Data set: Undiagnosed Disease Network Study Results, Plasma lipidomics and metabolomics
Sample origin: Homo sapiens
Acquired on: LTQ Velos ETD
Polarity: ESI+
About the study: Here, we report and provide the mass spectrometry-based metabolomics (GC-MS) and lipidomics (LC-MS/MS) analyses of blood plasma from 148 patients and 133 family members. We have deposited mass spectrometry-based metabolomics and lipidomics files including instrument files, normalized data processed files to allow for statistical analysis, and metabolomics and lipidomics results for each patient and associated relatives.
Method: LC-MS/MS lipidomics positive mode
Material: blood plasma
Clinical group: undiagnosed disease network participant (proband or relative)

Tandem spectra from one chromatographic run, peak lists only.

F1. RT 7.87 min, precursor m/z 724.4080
strong (>30%): 638.3443
medium (5-30%): 637.4051 706.5261 707.4625
weak (<5%): 577.9016 663.2877 664.2517 665.5888 715.8665

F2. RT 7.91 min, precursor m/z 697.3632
strong (>30%): 637.3733
medium (5-30%): 638.4840 659.3309 660.4780 679.5547
weak (<5%): 309.3766 545.9288 636.5333 639.5370 641.3786 680.5262

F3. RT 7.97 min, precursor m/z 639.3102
strong (>30%): 527.1854 583.2477
medium (5-30%): 394.0892 395.0905 526.1825 582.2452 639.3109
weak (<5%): 337.0228 338.0267 339.0271 359.2165 393.0861 470.1181 471.1232

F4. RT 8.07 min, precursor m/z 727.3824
strong (>30%): 369.1820 613.2674 669.3298
medium (5-30%): 184.0733 313.1196 370.1858 557.2054 614.2717 670.3341
weak (<5%): 181.0250 245.0928 283.1100 558.2112 727.3876

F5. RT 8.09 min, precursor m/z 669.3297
strong (>30%): 369.1823 557.2062 613.2682 669.3309
medium (5-30%): 181.0260 245.0937 283.1091 313.1197
weak (<5%): 189.0310 227.0467 339.1716 353.1877 383.1979 501.1439

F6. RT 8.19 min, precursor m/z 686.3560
strong (>30%): 669.2917
medium (5-30%): 468.1290 504.2536 569.3912 571.3425 627.2813
weak (<5%): 431.1562 610.3124 625.4088 626.3737 628.3256

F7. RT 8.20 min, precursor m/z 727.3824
strong (>30%): 369.1833 613.2671 669.3290
medium (5-30%): 557.2057 727.3919
weak (<5%): 131.8774 137.9688 517.4349 547.7736

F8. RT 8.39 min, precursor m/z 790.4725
strong (>30%): 591.4167 605.5917 732.4278 772.6187 773.6760
medium (5-30%): 184.0457 513.2208 539.3162 547.3624 650.2997 669.4038 673.3642 680.2663 701.3699 705.5872 708.2784 709.3471 727.1364 730.2402 731.4475 733.4841 745.7324 746.3421 747.2759 753.9861 756.5007 771.7055 782.0882

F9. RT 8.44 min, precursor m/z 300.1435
strong (>30%): 240.0625 282.3200
medium (5-30%): 121.0429 123.0958 133.0686 167.8651 222.1125 225.2613 259.0508 264.2950 268.2946 270.1132 283.2697
weak (<5%): 82.0129 146.1342 172.1367 256.0576

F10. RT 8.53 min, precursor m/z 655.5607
strong (>30%): 301.2106
medium (5-30%): 104.9919 301.1408 375.1825 377.1967 573.4158
weak (<5%): 261.0422 373.1641 377.1261 543.1910 599.2503

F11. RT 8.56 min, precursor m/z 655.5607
strong (>30%): 301.1879 375.2145 573.4794
medium (5-30%): 302.1838 352.3873 373.2052 374.3138 377.1713 595.2296 597.3875 599.3416 611.5559 637.3251 638.4437
weak (<5%): 228.1608 298.3531 315.3492 367.2516 428.2920 465.3366 541.4301 543.3907 570.4332 571.3178 574.4752 579.6918 596.1589 614.3875

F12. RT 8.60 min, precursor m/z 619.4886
strong (>30%): 339.2650 619.4941
medium (5-30%): 337.2445
weak (<5%): 338.3565 340.2403 601.4795

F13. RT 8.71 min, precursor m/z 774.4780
strong (>30%): 757.5940
medium (5-30%): 299.2619 413.9928 518.1486 546.3459 547.2140 633.2344 671.1177 689.4731 691.3937 692.4133 714.4005 715.5871 716.4449 738.3718 745.6068 755.7933 756.8367 763.8384
weak (<5%): 265.1179 309.2766 343.3613 565.5275 631.2635 658.3855 676.5214 711.1728 762.9314

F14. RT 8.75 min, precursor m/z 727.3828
strong (>30%): 327.2263
medium (5-30%): 104.9917 182.0547 241.7268 328.2316 456.3518 490.9172 509.9749 561.6324 613.2696 649.9775 654.5033 669.3292

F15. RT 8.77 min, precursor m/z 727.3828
strong (>30%): 327.1781 645.3351 667.4279 669.3315
medium (5-30%): 328.2628 329.1650 546.2137 613.3115 629.3868 641.3224 642.4044 644.4244 651.3998 666.6459 690.7396 691.4072 701.2874 708.6295 709.5156 710.5596 718.1958
weak (<5%): 179.1367 561.7134 593.1839 624.0840 639.7230 643.2795 685.4452

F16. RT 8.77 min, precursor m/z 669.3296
strong (>30%): 313.1196 369.1822 557.2060 613.2680 669.3306
medium (5-30%): 181.0259 245.0936 283.1090
weak (<5%): 189.0309 227.0467 339.1718 353.1880 383.1974 501.1435

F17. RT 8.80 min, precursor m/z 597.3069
strong (>30%): 578.4849 579.4987
medium (5-30%): 319.2173 403.3026 404.2913 412.4193 421.2813 425.3318 455.2180 497.4553 537.2740 539.3133 543.4913 544.4161 561.4534 580.4297
weak (<5%): 301.1568 465.4320 473.2723 509.4445 514.8134 524.4644 535.4935 538.4647 551.6046 553.3216 560.5609 570.4580

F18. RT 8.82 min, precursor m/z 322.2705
strong (>30%): 321.2097 322.2710
medium (5-30%): 322.2136
weak (<5%): 321.1148 321.1642 322.1442 322.1712 322.3540

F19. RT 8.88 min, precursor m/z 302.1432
strong (>30%): 302.1434
weak (<5%): 245.0784

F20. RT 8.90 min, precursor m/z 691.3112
strong (>30%): 184.0353
medium (5-30%): 185.0338 327.2068 633.4319 673.5673
weak (<5%): 413.2481 631.3264 672.9381 674.4127 682.3259

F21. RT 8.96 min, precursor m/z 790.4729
strong (>30%): 605.6053 707.5940 708.4426 772.7097 773.6732
medium (5-30%): 345.2297 353.2802 388.8995 459.5178 485.2650 486.2090 491.5476 546.3933 547.3947 591.3745 648.7633 670.5288 686.2150 687.2502 689.7959 701.6975 705.4496 729.4760 730.5409 731.4955 732.6258 754.6194 774.2912

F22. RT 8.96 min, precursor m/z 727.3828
strong (>30%): 327.2264
medium (5-30%): 104.9920 184.0726 328.2296 543.3601 544.3657
weak (<5%): 329.2281 667.3509 668.3705

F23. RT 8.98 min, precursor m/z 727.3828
strong (>30%): 327.2240 668.4094
medium (5-30%): 184.0851 328.2272 329.1960 546.3721 547.5184 589.5091 612.4224 624.2914 645.4352 651.3586 667.4069 669.4627 686.3129 691.4390 708.8191 709.6656 710.5399
weak (<5%): 497.4694 526.2972 586.6078 615.5702 629.6526 637.5475 685.5153 689.3561 718.3849

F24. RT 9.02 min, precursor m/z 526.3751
strong (>30%): 507.3834 508.3292
medium (5-30%): 184.0670 185.0606

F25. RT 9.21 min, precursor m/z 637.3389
strong (>30%): 353.1874 581.2804 637.3409
medium (5-30%): 165.0310 241.0624 297.1248 525.2185
weak (<5%): 229.0986 239.0831

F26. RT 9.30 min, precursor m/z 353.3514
strong (>30%): 335.3510
medium (5-30%): 172.0792 193.2214 219.1394 221.2453 235.2261 254.8963 295.2165 309.9954 310.9153 317.2437 325.3251

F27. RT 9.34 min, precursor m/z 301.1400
strong (>30%): 301.1366
medium (5-30%): 283.3231
weak (<5%): 187.2024 191.1312 217.1602 225.1641 240.2943 241.1049 242.1336 243.0547 245.2138 255.1398 259.2275 273.1442 284.2474

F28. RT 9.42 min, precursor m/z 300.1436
strong (>30%): 282.2756 283.2030
medium (5-30%): 218.0547 222.2795 240.0261 259.1552
weak (<5%): 62.0318 242.0733 254.2356 257.1198 272.3400

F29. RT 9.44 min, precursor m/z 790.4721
strong (>30%): 772.6396 773.6747
medium (5-30%): 309.3026 456.2307 564.3647 591.2607 605.6483 615.2092 705.4139 708.2390 709.1714 730.5396 731.5109 732.3287 733.3601 754.5515 782.0544
weak (<5%): 221.0897 265.2668 313.3006 548.3880 684.9346 692.3555 714.7063 727.5400 728.6122 729.8516 755.5754

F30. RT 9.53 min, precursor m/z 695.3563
strong (>30%): 637.4854 677.4609
medium (5-30%): 183.9709 349.1818 397.1801 457.2399 597.3552 610.0833 613.0245 631.5856 632.5516 635.3601 636.8262 647.1693 648.4632 659.1805 665.1749 678.6299 686.2880 687.0309
weak (<5%): 343.2426 575.6320 577.2903 607.3669 634.0962 660.0081 663.5771 672.0253

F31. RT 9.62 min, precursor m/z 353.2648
strong (>30%): 353.2657
weak (<5%): 95.0847 109.1010 123.1168 128.9528 164.9202 186.0581 282.1600 285.8656 315.7764

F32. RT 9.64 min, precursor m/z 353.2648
strong (>30%): 335.3482
medium (5-30%): 121.1110 123.1208 125.1644 135.0899 155.1342 165.1518 171.0185 172.1422 173.2234 179.0943 182.2211 193.0672 194.8779 197.1884 219.1873 237.2783 255.3120 265.2107 267.2189 279.2370 282.3025 293.2559 297.2207 311.2426 317.1890 334.2540 336.2992

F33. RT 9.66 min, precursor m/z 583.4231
strong (>30%): 500.9626 523.2204 525.0997 538.6161 547.3270 565.3104 566.4686
medium (5-30%): 219.2308 303.2099 309.1736 427.4352 440.1601 465.1205 467.2141 471.7820 483.3059 485.2419 491.3696 497.5708 502.1783 507.4220 509.2943 520.2543 524.2735 527.4008 539.6974 553.3785 555.3713

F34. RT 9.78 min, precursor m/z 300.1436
strong (>30%): 258.8593 282.2433 283.1894
medium (5-30%): 168.1391 208.0450 239.2530 240.1177 254.2944 256.2782 264.2456 265.2331 270.2503
weak (<5%): 128.1369 136.0613 142.1329 158.8765 185.0955 190.1950 191.0898 199.1360 200.2348 219.0699 224.1262 225.2253 242.1626 266.1098 277.0617 280.2085

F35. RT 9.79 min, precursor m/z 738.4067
strong (>30%): 738.4069
medium (5-30%): 213.1248 548.2727
weak (<5%): 191.1427 530.2626 532.2786

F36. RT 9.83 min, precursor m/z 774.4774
strong (>30%): 688.9957 714.3846 756.4391 757.6396
medium (5-30%): 255.2752 336.1458 353.2800 507.3024 565.5044 567.7869 644.3862 658.5328 689.7512 693.1246 699.6525 711.6232 715.3695 716.4707 717.7208 718.3622 728.5075 729.9384 736.4352 738.0938 739.5336 752.0969 761.4437 765.4730

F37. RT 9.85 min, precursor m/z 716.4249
strong (>30%): 207.0694 410.1274 548.0675 660.3345
medium (5-30%): 191.0910 285.1268 508.3213 604.2571 659.5145 699.4097
weak (<5%): 151.0278 165.0482 179.0927 189.1474 466.1669 503.2975 510.3194 546.4399 603.2682 642.3599 656.2615 657.3928 658.3222 698.4616

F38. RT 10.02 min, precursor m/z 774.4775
strong (>30%): 689.0749 692.1274 693.1674 714.4449 715.3030 716.3201 717.3017 757.5110
medium (5-30%): 255.1971 353.2243 565.4274 654.2953 655.4401 657.2489 659.3637 672.8342 677.9917 690.2668 703.4037 718.5105 730.8485 738.1262 739.2991 743.0061 744.9898 755.6632 756.4604 764.5707

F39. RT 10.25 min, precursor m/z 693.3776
strong (>30%): 693.3852
medium (5-30%): 103.0117 126.8983 128.9532 133.0850 164.9194 165.0180 184.0724 235.2426 271.8506 351.9644 414.9528 415.9922 441.6575 465.6814 474.1398 493.1077 611.3901 674.3738 675.3817

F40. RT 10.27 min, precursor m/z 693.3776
strong (>30%): 633.4153 635.2327 674.4734 675.4537 676.4776
medium (5-30%): 184.1497 283.2030 373.8723 387.3091 414.2750 415.3209 461.1577 516.4907 520.4396 573.4302 577.3631 592.4664 595.4743 608.3277 610.6364 611.4655 617.3457 631.5880 632.5887 636.2808 637.5358 657.2408 684.1539

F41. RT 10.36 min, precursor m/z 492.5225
strong (>30%): 173.0328
medium (5-30%): 132.0064 156.0064 434.4703
weak (<5%): 114.9797 132.9904 492.5239

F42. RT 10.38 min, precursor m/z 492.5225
strong (>30%): 173.0180 434.5031
medium (5-30%): 114.9860 131.9853 156.0019 433.5105
weak (<5%): 174.0526 474.3447

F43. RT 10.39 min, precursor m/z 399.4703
strong (>30%): 255.2232 299.1503 311.3052 381.2873
medium (5-30%): 129.0457 199.0815 273.1890 342.7669 353.4033 376.3581 382.3094
weak (<5%): 111.1076 193.2457 205.1364 243.2695 315.1324 325.2227 339.2649 340.3269 341.3542 354.4189 363.3624

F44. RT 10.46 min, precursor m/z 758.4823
strong (>30%): 184.0728
medium (5-30%): 147.0653 221.0854 281.0504 283.2650 341.0164
weak (<5%): 137.9284 187.7783 207.9976 219.0837 269.8208 309.8153 319.3398 322.2699 355.7159 378.1819 387.7018 490.4055 534.3828 620.3243 648.5508

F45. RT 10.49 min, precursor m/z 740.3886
strong (>30%): 740.3906
medium (5-30%): 549.2530 550.2516
weak (<5%): 166.9247 182.7901 220.9901 229.0986 230.1016 242.7547 243.0942 263.2704 297.2141 308.7340 319.8237 417.1522 423.6838 428.8663 487.7635 548.2526 637.3580 650.0486

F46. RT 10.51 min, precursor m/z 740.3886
strong (>30%): 309.1946 549.2240 550.2886 681.4240 682.6017 723.5159
medium (5-30%): 548.2932 599.8800 655.4681 658.4151 680.1550 721.4398 722.4587 725.5661
weak (<5%): 184.0792 329.2014 380.2579 421.2292 467.4895 598.2297 620.4916 641.6181 653.3909 654.7264 683.4061 697.5038 703.5902 705.5374

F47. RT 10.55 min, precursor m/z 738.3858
strong (>30%): 548.1903 738.3809
weak (<5%): 229.0575 465.4619 653.2494 655.6208 677.3495 678.5012 679.4274 680.3850 719.4957 720.5968 721.5798 729.6508

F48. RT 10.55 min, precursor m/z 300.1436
strong (>30%): 212.2365 245.2128 282.3503 283.3431
medium (5-30%): 106.1200 194.1732 199.0603 230.2566 240.1208 243.9831 259.1023 264.3032

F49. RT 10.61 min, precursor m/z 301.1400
strong (>30%): 301.1433
weak (<5%): 245.0794

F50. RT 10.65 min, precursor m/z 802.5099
strong (>30%): 717.5604 720.7695 742.4947 743.5468 744.6072 769.8807 783.6940 784.5397 785.6058
medium (5-30%): 388.0681 517.2967 518.4406 635.7559 683.6982 718.6317 719.8695 721.6645 734.3740 741.5609 745.6125 746.4410 758.5947 761.8572 765.5599 766.2451 767.4293 772.2766 791.5603

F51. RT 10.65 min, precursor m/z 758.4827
strong (>30%): 184.0728
medium (5-30%): 147.0656 149.0444 164.9204 221.0838 281.0508 283.2619 299.0602 341.0162 355.0709 415.0371
weak (<5%): 133.0863 207.0315 219.1733 225.0417 359.0268 429.0869
